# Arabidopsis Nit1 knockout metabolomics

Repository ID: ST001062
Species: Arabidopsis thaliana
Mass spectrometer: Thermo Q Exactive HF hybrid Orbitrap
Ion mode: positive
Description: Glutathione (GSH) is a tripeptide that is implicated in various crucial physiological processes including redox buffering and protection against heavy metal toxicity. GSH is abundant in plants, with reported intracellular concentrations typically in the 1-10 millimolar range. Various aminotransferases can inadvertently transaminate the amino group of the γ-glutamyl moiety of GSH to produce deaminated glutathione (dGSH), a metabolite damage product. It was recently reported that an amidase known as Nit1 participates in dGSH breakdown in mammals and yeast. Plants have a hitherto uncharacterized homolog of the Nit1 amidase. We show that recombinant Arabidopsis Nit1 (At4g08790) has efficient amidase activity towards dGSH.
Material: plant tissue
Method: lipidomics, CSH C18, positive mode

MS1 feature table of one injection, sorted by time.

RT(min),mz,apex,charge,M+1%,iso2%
6.88,998.7201,3.8e5,1,76,-
6.88,308.2078,3.8e5,-,-,-
6.88,1025.7357,3.2e5,-,-,-
6.89,686.6073,1.5e6,1,43,-
6.89,187.0619,1.0e6,-,-,-
6.89,849.5860,3.3e5,-,-,-
6.89,661.5950,3.3e5,-,-,-
6.90,214.1459,3.5e5,-,-,-
6.90,638.6088,1.2e6,1,47,11
6.90,424.7943,1.1e6,2,55,-
6.91,660.5914,6.6e5,-,-,-
6.91,848.5813,5.9e5,-,-,-
6.91,414.2702,5.1e5,-,-,-
6.92,317.1153,3.9e5,-,-,-
6.93,857.6281,1.8e6,1,73,18
6.93,852.6736,1.5e6,1,56,17
6.93,682.6361,6.4e5,1,54,-
6.93,704.6177,5.2e5,1,47,-
6.93,828.6939,7.4e5,1,52,-
6.94,141.0006,4.0e6,-,-,-
6.94,214.1021,1.3e6,-,-,-
6.94,233.1125,5.6e5,-,-,-
6.96,869.5593,3.5e6,1,66,-
6.96,887.5696,1.7e6,1,61,25
6.96,850.6759,1.1e6,1,51,-
6.96,226.9516,6.5e5,-,-,-
6.96,891.5407,5.1e5,1,69,-
6.96,412.2879,4.9e5,-,-,-
6.96,909.5528,4.6e5,1,65,-
6.96,923.5305,3.7e5,1,75,-
6.96,901.5489,1.3e6,1,64,-
6.96,214.1056,5.5e5,-,-,-
6.97,216.9231,4.3e5,-,-,-
6.97,214.0706,3.4e5,-,-,-
6.99,666.6050,7.5e5,1,50,-
7.00,659.5022,4.7e5,1,59,-
7.01,669.5443,4.9e5,1,49,-
7.02,870.5997,1.0e6,-,-,-
7.03,848.6159,3.4e6,1,53,13
7.03,648.5364,6.3e5,1,53,11
7.03,664.5884,5.7e5,1,58,-
7.03,884.7194,4.2e5,1,50,-
7.04,494.5305,8.0e5,1,43,-
7.04,906.7018,7.1e5,1,65,10
7.04,769.4879,4.7e5,1,56,-
7.04,281.1654,9.0e5,-,-,-
7.05,214.0314,3.7e5,-,-,-
7.06,167.0341,3.7e5,-,-,-
7.06,822.6001,3.6e6,1,48,14
7.06,868.6809,1.1e6,1,51,14
7.06,806.5346,6.7e5,1,53,-
7.06,888.5722,4.1e5,1,41,-
7.06,1057.7327,3.5e5,1,83,-
7.07,880.6860,1.9e6,1,59,13
7.07,858.7043,1.1e6,1,52,19
7.07,228.1052,6.5e5,-,-,-
7.08,844.5817,1.1e6,1,47,15
7.10,129.1024,3.7e5,-,-,-
7.10,573.4885,3.6e5,1,40,-
7.11,784.6612,2.9e6,1,59,17
7.11,789.6161,1.8e6,1,57,20
7.11,1024.7599,1.3e6,1,67,27
7.11,798.6405,1.1e6,-,-,-
7.11,746.6099,8.6e5,-,-,-
7.11,1029.7145,6.4e5,1,67,44
7.11,812.6921,5.3e5,1,48,-
7.11,575.5040,5.2e5,1,33,-
7.11,750.6267,4.4e5,-,-,-
7.11,230.1406,3.5e5,-,-,-
7.12,214.0743,6.3e5,-,-,-
7.12,214.1091,4.1e5,-,-,-
7.12,214.1476,4.0e5,-,-,-
7.12,411.7865,8.0e5,2,50,-
7.13,323.1971,3.8e5,-,-,-
7.14,129.1024,4.7e5,-,-,-
7.14,192.1387,3.3e5,-,-,-
7.14,413.2668,2.0e6,-,-,-
7.14,615.5810,9.3e5,1,31,-
7.14,803.5974,8.5e5,1,46,-
7.14,680.7043,7.1e5,1,57,12
7.14,799.6444,5.3e5,1,25,-
7.14,638.6573,4.1e5,1,43,-
7.16,216.9231,4.5e5,-,-,-
7.17,226.9516,5.8e5,-,-,-
7.17,805.6844,3.6e5,1,75,-
7.17,845.6281,2.3e6,1,57,-
7.18,214.0348,3.7e5,-,-,-
7.19,470.4366,7.1e5,1,33,-
7.19,688.6230,4.7e5,1,57,-
7.19,730.6326,3.9e5,1,50,-
7.19,279.1415,3.4e5,-,-,-
7.20,214.0709,3.7e5,-,-,-
7.21,448.8410,8.3e5,2,64,-
7.21,810.6778,6.6e5,-,-,-
7.21,214.0318,3.7e5,-,-,-
7.21,383.3678,3.4e5,-,-,-
7.22,840.6730,3.7e6,1,64,-
7.22,787.6010,3.6e6,1,63,-
7.22,666.6403,1.6e6,1,38,-
7.22,852.6486,1.5e6,1,56,-
7.22,704.6176,1.2e6,1,51,-
7.22,425.8020,1.1e6,2,38,-
7.22,896.6738,8.9e5,1,50,-
7.22,640.6242,8.8e5,1,41,-
7.22,909.5284,8.4e5,-,-,-
7.22,811.6819,5.8e5,-,-,-
7.22,951.5152,4.4e5,-,-,-
7.22,678.6406,3.2e5,-,-,-
7.23,765.6175,1.1e6,1,63,-
7.23,708.6510,1.1e6,1,49,-
7.23,593.2770,7.8e5,-,-,-
7.25,812.5583,1.1e6,1,52,-
7.25,856.5500,1.4e6,1,69,-
7.25,840.9674,1.3e6,-,-,-
7.25,873.0492,1.0e6,-,-,-
7.25,784.5479,6.5e5,-,-,-
7.25,218.6422,5.2e5,-,-,-
7.26,870.5640,1.4e6,-,-,-
7.26,840.9910,8.7e5,-,-,-
7.26,850.5985,7.7e5,-,-,-
7.26,903.8575,7.7e5,-,-,-
7.26,840.9460,3.7e5,-,-,-
7.27,904.9188,6.2e5,-,-,-
7.27,872.0225,6.0e5,-,-,-
7.28,872.7320,7.6e5,-,-,-
7.29,828.6928,1.5e6,1,59,-
7.29,978.7530,8.9e5,1,59,-
7.29,426.3035,7.9e5,-,-,-
7.29,841.9379,4.8e5,-,-,-
7.32,868.6448,5.4e5,-,-,-
7.32,910.5299,5.0e5,-,-,-
7.32,951.5144,4.1e5,1,39,-
7.32,705.6205,4.0e5,-,-,-
7.32,850.6753,3.8e5,-,-,-
7.32,998.7444,3.7e5,-,-,-
7.32,840.6469,8.7e5,1,65,18
7.33,413.2667,1.7e6,1,27,-
7.33,198.1769,3.3e5,-,-,-
7.34,226.9516,4.2e5,-,-,-
7.34,216.9231,3.9e5,-,-,-
7.35,302.1449,1.2e6,-,-,-
7.36,787.6012,3.6e6,1,53,17
7.36,898.7351,1.4e6,1,56,-
7.36,901.5478,9.9e5,1,53,20
7.36,920.7175,9.8e5,1,66,19
7.36,716.6412,5.4e5,1,42,-
7.36,317.1153,3.8e5,-,-,-
7.36,229.1225,3.6e5,-,-,-
7.36,721.5971,1.2e6,1,47,-
7.36,810.6777,9.1e5,1,57,27
7.36,595.6509,8.1e5,1,43,-
7.36,815.6361,4.9e5,-,-,-
7.36,530.5282,4.5e5,1,33,-
7.36,623.2514,3.2e5,-,-,-
7.37,214.1056,4.6e5,-,-,-
7.37,214.0320,4.3e5,-,-,-
7.38,214.0804,1.7e6,-,-,-
7.38,279.1414,3.5e5,-,-,-
7.38,279.1455,3.2e5,-,-,-
7.39,749.6161,1.0e6,-,-,-
7.39,553.6045,3.8e5,-,-,-
7.39,952.6596,3.6e5,-,-,-
7.39,214.1091,3.4e5,-,-,-
7.40,710.6669,3.9e6,-,-,-
7.40,859.6441,3.6e6,1,56,23
7.40,814.6327,9.6e5,-,-,-
7.40,765.6177,7.7e5,1,71,-
7.40,409.3836,4.8e5,1,39,-
7.41,214.0743,5.7e5,-,-,-
7.41,819.6282,4.6e5,1,41,-
7.41,214.1021,1.3e6,-,-,-
7.42,894.0283,6.1e5,-,-,-
7.42,413.8021,3.5e5,-,-,-
7.43,217.8965,3.9e6,2,17,-
7.43,397.3834,3.8e6,1,35,-
7.43,218.1403,3.8e6,-,-,-
7.43,814.6723,3.1e6,1,60,19
7.43,808.5496,2.6e6,1,50,26
7.43,218.1472,2.4e6,-,-,-
7.43,711.6705,2.1e6,1,26,-
7.43,313.2739,1.7e6,1,9,-
7.43,642.6050,1.7e6,1,38,-
7.43,597.5459,1.6e6,-,-,-
7.43,341.3055,1.5e6,1,28,-
7.43,875.7291,1.3e6,-,-,-
7.43,519.4780,9.3e5,-,-,-
7.43,895.0313,9.2e5,-,-,-
7.43,593.2767,8.6e5,-,-,-
7.43,840.9752,7.6e5,-,-,-
7.43,635.5012,6.9e5,-,-,-
7.43,903.8739,6.8e5,-,-,-
7.43,910.5321,6.5e5,-,-,-
7.43,872.0386,6.0e5,1,36,-
7.43,870.5671,5.4e5,-,-,-
7.43,857.5532,5.0e5,-,-,-
7.43,213.6683,4.6e5,-,-,-
7.43,859.2524,4.4e5,-,-,-
7.43,872.7586,4.0e5,-,-,-
7.43,856.5496,4.0e5,-,-,-
7.43,424.7946,4.0e5,-,-,-
7.43,951.5150,4.0e5,-,-,-
7.43,961.5437,4.0e5,1,93,-
7.43,153.6405,3.4e5,-,-,-
7.43,208.0571,3.2e5,-,-,-
7.45,613.5718,1.1e6,-,-,-
7.45,909.5284,9.2e5,-,-,-
7.45,630.5989,7.2e5,-,-,-
7.45,598.5498,6.8e5,-,-,-
7.45,657.5818,4.0e5,-,-,-
7.45,873.6821,3.6e5,-,-,-
7.45,871.0929,3.4e5,-,-,-
7.45,582.5449,3.3e5,-,-,-
7.45,674.6098,3.8e5,-,-,-
7.46,214.1021,1.3e6,-,-,-
7.46,214.0740,5.1e5,-,-,-
7.46,404.7786,4.2e5,2,65,-
7.47,124.0872,3.3e5,-,-,-
7.47,784.6594,2.9e6,1,48,13
7.47,1000.7586,1.2e6,1,55,-
7.47,681.6040,7.4e5,1,38,-
7.47,573.4889,6.3e5,-,-,-
7.47,687.5166,3.7e5,-,-,-
7.48,1005.7141,3.6e5,-,-,-
7.49,716.6412,1.9e6,1,62,-
7.49,214.0707,4.4e5,-,-,-
7.50,163.1331,1.8e6,-,-,-
7.50,1026.7752,1.8e6,1,52,16
7.50,575.5045,1.3e6,1,33,-
7.50,789.6151,7.9e5,1,49,-
7.50,721.5967,3.5e6,1,44,13
7.50,519.4781,2.5e6,1,39,8
7.50,870.6965,1.3e6,-,-,-
7.50,640.5885,1.2e6,1,48,-
7.50,828.6490,4.4e5,1,54,-
7.51,645.5441,8.8e5,1,42,-
7.51,1031.7312,6.1e5,1,64,-
7.51,541.4599,5.7e5,1,35,-
7.52,436.3427,9.6e5,-,-,-
7.52,811.6806,3.4e5,1,54,-
7.53,620.5774,1.9e6,1,43,12
7.53,647.4600,1.7e6,1,49,11
7.53,692.6568,8.1e5,1,63,10
7.53,714.6390,6.3e5,1,47,-
7.53,802.6334,3.7e5,1,49,-
7.54,595.4734,4.5e5,1,38,-
7.56,666.6408,4.1e6,1,46,10
7.56,688.6230,2.9e6,1,53,11
7.56,680.5993,1.3e6,-,-,-
7.56,411.7864,4.3e5,2,43,-
7.57,163.1331,1.7e6,-,-,-
7.58,878.7073,8.4e5,1,64,19
7.58,744.5943,5.8e5,1,57,-
7.58,856.7254,5.5e5,1,66,-
7.58,749.5487,3.3e5,1,68,-
7.60,226.9517,6.0e5,-,-,-
7.60,706.6341,4.9e5,1,45,-
7.61,684.6516,4.7e5,1,49,-
7.61,413.2669,2.6e6,1,25,-
7.61,780.6305,7.8e5,1,59,-
7.61,325.2210,7.2e5,1,9,-
7.61,317.1154,4.9e5,-,-,-
7.62,216.9231,5.4e5,-,-,-
7.62,785.5870,4.9e5,1,45,-
7.64,847.6439,3.0e6,1,65,18
7.64,876.6467,6.1e5,1,61,-
7.64,671.5601,4.1e5,1,42,-
7.64,675.5698,3.8e5,1,38,-
7.66,842.6886,3.0e6,1,60,18
7.66,854.6642,2.0e6,1,61,16
7.66,425.3784,6.8e5,1,36,-
7.66,587.5043,6.6e5,1,50,-
7.66,670.6148,5.8e5,1,50,-
7.66,383.3680,5.4e5,1,31,-
7.66,666.6048,5.1e5,-,-,-
7.66,908.7346,4.4e5,1,57,-
7.66,407.3677,4.3e5,1,43,-
7.66,635.5775,4.3e5,1,53,-
7.66,822.6240,3.6e5,1,67,-
7.67,872.6167,1.2e6,1,62,-
7.67,899.6053,7.8e5,1,50,-
7.67,716.6410,6.5e5,1,51,-
7.67,934.7335,4.3e5,1,47,-
7.67,1000.7575,4.0e5,1,59,-
7.67,653.5880,4.0e5,1,56,-
7.68,774.6253,3.9e6,-,-,-
7.68,790.5984,7.1e5,1,37,-
7.68,413.8019,5.5e5,1,12,-
7.68,558.5256,5.1e5,1,37,-
7.68,207.1586,4.1e5,-,-,-
7.68,194.1215,3.2e5,-,-,-
7.68,770.4916,3.2e5,-,-,-
7.69,751.6397,3.4e6,1,59,16
7.69,151.0756,1.7e6,1,14,-
7.69,192.1631,7.7e5,2,17,-
7.69,192.1688,5.5e5,2,18,-
7.69,192.4140,4.9e5,-,-,-
7.69,279.1529,8.4e5,1,10,-
7.69,766.6526,8.1e5,1,56,-
7.70,141.0006,4.1e6,-,-,-
7.70,789.5950,1.3e6,-,-,-
7.70,129.1024,5.1e5,-,-,-
7.71,908.7176,1.5e6,1,48,14
7.71,886.7356,1.2e6,1,52,25
7.71,775.6281,1.0e6,-,-,-
7.72,522.5617,1.4e6,1,49,6
7.72,769.4894,5.3e5,-,-,-
7.72,772.6138,4.4e5,-,-,-
7.72,546.5260,5.7e5,1,43,-
7.73,409.3836,8.1e5,1,31,-
7.73,750.6306,3.9e5,-,-,-
7.74,613.5718,1.9e6,1,44,11
7.74,630.5982,9.9e5,1,51,-
7.74,448.8414,6.1e5,2,45,-
7.75,653.5643,9.7e5,1,43,13
7.75,628.5885,5.8e5,1,42,-
7.75,882.0284,3.9e5,2,140,-
7.75,130.1615,3.5e5,-,-,-
7.75,214.0710,3.5e5,-,-,-
7.75,425.8022,3.2e5,-,-,-
7.75,593.5511,4.8e5,1,40,-
7.77,633.5443,1.4e6,1,47,12
7.78,646.5934,5.2e5,1,62,-
7.78,149.0191,4.7e5,-,-,-
7.78,216.9232,5.4e5,-,-,-
7.79,784.5502,1.4e6,-,-,-
7.79,214.1021,1.3e6,-,-,-
7.80,414.2703,6.0e5,-,-,-
7.80,722.6468,4.0e5,1,46,-
7.80,226.9517,5.8e5,-,-,-
7.80,130.1615,4.2e5,-,-,-
7.80,214.0320,4.0e5,-,-,-
7.80,392.7786,3.5e5,-,-,-
7.81,835.6440,2.9e6,1,53,16
7.83,785.5541,7.3e5,1,23,-
7.83,395.3678,5.9e5,1,33,-
7.83,830.6889,2.0e6,1,52,17
7.86,863.6659,1.6e6,1,25,-
7.86,536.4388,5.1e5,-,-,-
7.86,787.6007,4.0e5,1,60,-
7.86,919.6180,3.6e5,1,63,19
7.87,1032.8411,5.0e5,1,79,32
7.87,884.7352,3.7e5,1,55,-
7.88,668.6563,3.5e6,1,48,12
7.88,397.3835,3.1e6,1,34,5
7.88,710.6670,2.5e6,1,46,9
7.88,1002.7747,1.3e6,1,70,23
7.88,595.4732,1.3e6,1,42,-
7.88,854.6652,1.2e6,1,51,-
7.88,690.6388,1.1e6,1,45,-
7.88,575.5044,1.0e6,1,35,-
7.88,782.6457,1.0e6,1,70,-
7.88,680.6569,6.6e5,1,42,-
7.88,747.6083,6.6e5,1,69,-
7.88,1007.7297,5.3e5,1,57,14
7.88,425.2905,4.0e5,1,15,-
7.88,733.6522,3.8e5,-,-,-
7.88,597.4890,1.2e6,1,40,17
7.88,846.6960,3.7e5,1,47,-
7.89,214.1467,3.7e5,-,-,-
7.90,214.1057,5.8e5,-,-,-
7.91,813.5700,3.7e5,1,62,-
7.92,878.7063,4.3e5,1,56,-
7.92,163.1331,1.9e6,-,-,-
7.92,784.6614,8.9e5,1,58,26
7.92,1028.7913,3.7e5,1,54,-
7.93,732.6486,7.8e5,-,-,-
7.94,933.2726,8.8e5,1,90,70
7.94,958.2705,8.1e5,1,74,54
7.94,226.5610,8.0e5,-,-,-
7.94,957.2726,7.9e5,-,-,-
7.94,226.8111,6.8e5,-,-,-
7.94,789.6170,6.5e5,1,66,18
7.94,227.0606,6.4e5,2,16,-
7.94,907.3667,5.7e5,1,89,-
7.94,226.5682,5.0e5,-,-,-
7.94,226.8183,4.7e5,2,42,-
7.94,227.0679,3.8e5,-,-,-
7.94,227.3107,3.6e5,-,-,-
7.94,279.1775,3.5e5,-,-,-
7.94,891.2377,3.5e5,1,73,31
7.94,764.0020,3.3e5,2,98,-
7.94,749.6236,3.4e5,-,-,-
7.95,214.0743,6.9e5,-,-,-
7.95,144.1750,5.8e5,-,-,-
7.97,216.9231,5.7e5,-,-,-
7.97,1037.7938,5.0e5,-,-,-
7.97,579.2940,3.3e5,-,-,-
7.97,948.7476,3.2e5,-,-,-
7.97,214.1020,1.1e6,-,-,-
7.97,171.1494,5.3e5,-,-,-
7.98,212.0748,3.9e5,-,-,-
7.99,214.1092,4.1e5,-,-,-
8.00,413.2668,2.9e6,1,23,-
8.00,317.1153,5.3e5,-,-,-
8.00,842.6651,5.1e5,1,56,-
8.01,922.7335,3.4e6,1,61,17
8.01,900.7514,2.6e6,1,54,19
8.01,878.5209,5.0e5,2,154,-
8.01,279.1454,4.1e5,-,-,-
8.01,323.1971,3.7e5,-,-,-
